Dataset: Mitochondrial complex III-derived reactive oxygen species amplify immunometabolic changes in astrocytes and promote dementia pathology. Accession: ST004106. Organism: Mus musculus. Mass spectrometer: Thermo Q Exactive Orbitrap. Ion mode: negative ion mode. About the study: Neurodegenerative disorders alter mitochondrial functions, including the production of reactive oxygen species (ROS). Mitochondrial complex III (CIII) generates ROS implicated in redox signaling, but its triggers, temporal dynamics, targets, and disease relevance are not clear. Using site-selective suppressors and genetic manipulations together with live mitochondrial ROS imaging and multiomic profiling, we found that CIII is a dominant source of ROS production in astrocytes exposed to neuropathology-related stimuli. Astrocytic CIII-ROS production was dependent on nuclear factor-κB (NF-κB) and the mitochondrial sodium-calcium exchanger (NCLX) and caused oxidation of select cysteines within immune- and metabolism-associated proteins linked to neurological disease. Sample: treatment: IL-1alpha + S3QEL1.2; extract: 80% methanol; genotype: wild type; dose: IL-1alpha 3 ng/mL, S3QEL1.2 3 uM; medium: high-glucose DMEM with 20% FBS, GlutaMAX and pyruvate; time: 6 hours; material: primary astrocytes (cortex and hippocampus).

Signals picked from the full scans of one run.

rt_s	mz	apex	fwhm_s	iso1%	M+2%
191	248.960	3.4e4	13	-	-
191	152.978	3.3e4	16	-	-
192	112.982	8.2e4	18	-	-
192	113.017	3.7e4	19	-	-
196	163.040	2.7e5	33	11	-
196	165.979	6.3e4	16	-	-
196	154.928	2.9e4	91	-	-
202	121.041	1.3e5	23	-	-
203	116.907	8.5e4	19	-	-
203	92.928	7.6e4	78	-	-
205	181.062	3.0e4	145	-	-
206	118.904	8.7e4	18	-	-
206	162.894	3.6e4	18	-	-
206	120.901	3.5e4	15	-	-
207	160.897	4.6e4	17	-	-
207	169.834	3.3e4	202	-	-
210	115.076	3.3e5	57	-	-
210	121.944	8.0e4	101	-	-
212	293.054	2.8e4	23	-	-
215	277.059	3.3e5	26	11	32
215	304.078	7.4e4	26	-	-
218	241.083	2.2e5	25	-	-
218	182.988	4.4e4	180	-	-
219	301.104	1.1e5	26	-	-
219	156.965	3.6e4	96	-	-
222	165.078	5.1e4	22	-	-
223	98.949	2.9e5	13	-	-
223	149.061	1.3e5	37	-	-
223	100.946	1.1e5	13	-	-
226	100.986	5.6e4	282	-	-
227	105.019	7.3e4	30	-	-
228	188.986	3.0e5	16	7	5
228	121.041	3.6e4	21	-	-
232	94.925	5.4e4	78	-	-
237	236.093	7.8e4	32	-	-
239	159.066	1.3e5	22	9	-
239	222.937	4.7e4	92	-	-
243	202.108	1.7e5	30	10	-
243	167.837	3.1e4	80	-	-
245	119.947	2.5e5	102	-	-
247	206.082	2.0e5	29	13	-
249	131.071	1.4e5	30	-	-
251	204.043	1.8e5	18	9	37
251	250.070	3.0e4	18	-	-
252	150.056	1.8e5	19	6	-
252	147.012	9.8e4	21	19	-
252	138.056	4.2e4	34	-	-
254	165.056	1.3e5	26	-	-
254	166.051	6.9e4	31	-	-
256	121.041	3.1e4	8	-	-
258	217.108	3.8e4	27	-	-
258	281.059	3.6e4	30	-	-
261	229.050	2.8e4	24	-	-
262	173.118	4.5e4	48	-	-
262	121.041	2.9e4	6	-	-
263	169.087	7.8e4	30	-	-
263	429.017	3.0e4	24	-	-
263	434.985	2.8e4	27	-	-
265	371.059	4.5e5	24	-	-
265	411.007	2.8e5	24	-	-
265	353.031	1.0e5	15	-	-
265	474.097	5.6e4	17	-	-
265	448.082	4.2e4	18	-	-
265	539.036	2.8e4	24	-	-
266	375.030	3.6e5	23	21	5
266	457.034	1.7e5	23	27	-
266	413.004	1.1e5	23	21	-
266	391.005	5.4e4	23	-	-
266	352.041	3.8e4	14	-	-
266	751.068	3.3e4	15	47	-
267	729.087	2.3e5	14	46	17
267	435.052	2.1e5	23	26	-
267	105.019	8.2e4	18	-	-
267	432.989	8.1e4	24	-	-
267	88.264	6.3e4	22	-	-
267	168.999	3.4e4	37	-	-
268	447.078	2.0e5	18	-	-
268	765.158	1.4e5	13	44	16
268	372.063	9.8e4	24	-	-
268	449.075	6.6e4	18	29	-
268	412.010	6.3e4	23	-	-
268	242.013	2.8e4	19	-	-
270	172.098	4.1e5	22	9	-
270	495.060	4.7e4	23	-	-
270	414.236	3.4e4	31	-	-
271	209.949	2.3e5	4	-	-
271	438.026	1.4e5	22	23	-
271	473.007	5.4e4	24	24	-
271	517.042	4.0e4	22	-	-
272	121.041	3.0e4	13	-	-
274	290.063	1.3e5	16	-	-
275	101.061	1.9e5	44	-	-
276	227.067	2.9e5	18	11	-
276	287.088	1.3e5	17	14	-
277	372.156	1.2e5	73	19	-
284	255.992	4.1e4	15	-	-
288	158.082	3.6e5	19	-	-
288	159.015	4.5e4	178	-	-
288	185.045	3.1e4	23	-	-
289	250.025	2.8e4	16	-	-
292	204.970	7.0e4	113	-	-
292	209.949	5.6e4	15	-	-
292	464.301	4.6e4	29	-	-
292	159.085	2.8e4	20	-	-
295	131.071	1.2e5	20	-	-
295	128.018	4.2e4	20	-	-
295	149.047	2.8e4	142	-	-
296	220.065	5.6e4	21	-	-
303	241.018	2.9e4	74	-	-
303	126.002	2.8e4	16	-	-
304	169.992	3.4e4	16	-	-
305	242.013	3.4e4	20	-	-
308	188.093	9.0e4	16	-	-
309	149.028	6.3e4	15	-	-
311	122.025	3.2e5	21	-	-
313	122.033	4.9e4	33	-	-
315	249.063	1.9e5	17	13	-
315	178.044	3.6e4	13	-	-
316	263.028	1.0e5	15	12	-
316	236.009	8.5e4	15	-	-
316	200.033	7.5e4	15	24	-
316	238.006	2.8e4	16	-	-
316	282.036	2.8e4	13	-	-
317	134.061	9.7e4	15	-	-
317	260.054	8.8e4	15	-	-
317	158.910	6.6e4	23	-	-
320	118.059	2.9e4	19	-	-
321	135.020	6.7e4	28	-	-
323	122.025	3.4e5	17	-	-
325	116.972	2.4e5	123	-	-
325	188.035	1.4e5	15	10	-
325	174.023	4.7e4	32	-	-
327	234.065	3.0e4	13	-	-
328	280.091	3.6e4	15	-	-
329	153.981	3.5e4	33	-	-
331	118.969	7.9e4	119	-	-
331	160.842	2.8e4	20	-	-
335	234.080	2.4e5	13	12	-
335	188.072	3.0e4	16	-	-
337	143.991	1.6e5	105	-	-
337	194.046	8.7e4	18	-	-
337	286.003	4.0e4	86	-	-
339	141.011	2.9e4	25	-	-
340	181.009	2.4e5	136	-	-
340	246.981	1.0e5	123	-	-
340	186.113	5.2e4	14	-	-
340	262.955	3.0e4	120	-	-
341	146.028	9.5e4	13	-	-
343	202.051	2.6e5	16	12	-
343	132.868	2.8e4	225	-	-
345	144.066	1.8e5	17	-	-
345	176.038	1.1e5	18	-	-
345	113.049	5.0e4	14	-	-
345	199.097	3.3e4	25	-	-
347	328.151	7.1e4	14	-	-
348	328.984	3.7e4	114	-	-
349	195.114	7.6e4	16	-	-
352	340.987	4.5e4	101	-	-
353	203.002	3.2e4	16	-	-
354	122.025	3.5e5	32	-	-
354	147.066	2.2e5	16	7	-
354	118.041	3.7e4	72	-	-
356	263.012	5.4e4	105	-	-
357	110.036	3.3e4	75	-	-
361	133.992	9.7e4	15	-	-
362	279.039	2.7e5	15	10	29
362	106.041	2.4e5	59	-	-
362	306.058	1.1e5	16	-	-
362	303.083	7.6e4	16	-	-
362	325.065	4.0e4	17	-	-
362	132.057	3.4e4	72	-	-
362	120.057	2.9e4	99	-	-
362	122.036	2.8e4	289	-	-
364	121.041	3.1e4	127	-	-
366	91.030	7.3e4	54	-	-
366	92.025	6.9e4	96	-	-
366	141.011	3.0e4	54	-	-
368	177.022	2.7e5	13	8	-
368	168.836	2.9e4	146	-	-
369	122.025	3.7e5	15	-	-
369	144.103	7.9e4	17	-	-
369	195.087	6.2e4	16	-	-
369	514.672	5.4e4	33	47	-
369	138.056	5.1e4	25	-	-
370	225.098	8.8e4	15	-	-
370	305.099	6.7e4	16	-	-
370	105.046	3.3e4	61	-	-
372	245.078	2.2e5	15	-	-
372	165.077	1.9e5	15	-	-
372	281.054	9.5e4	15	-	-
372	151.061	8.6e4	19	-	-
372	258.984	5.8e4	107	-	-
372	212.002	3.8e4	17	-	-
372	308.073	3.3e4	15	-	-
372	283.051	3.0e4	12	-	-
373	161.082	3.8e5	15	8	-
373	193.062	3.3e4	19	-	-
376	146.908	3.5e4	24	-	-
378	171.008	3.5e4	17	-	-
380	220.009	1.1e5	15	-	-
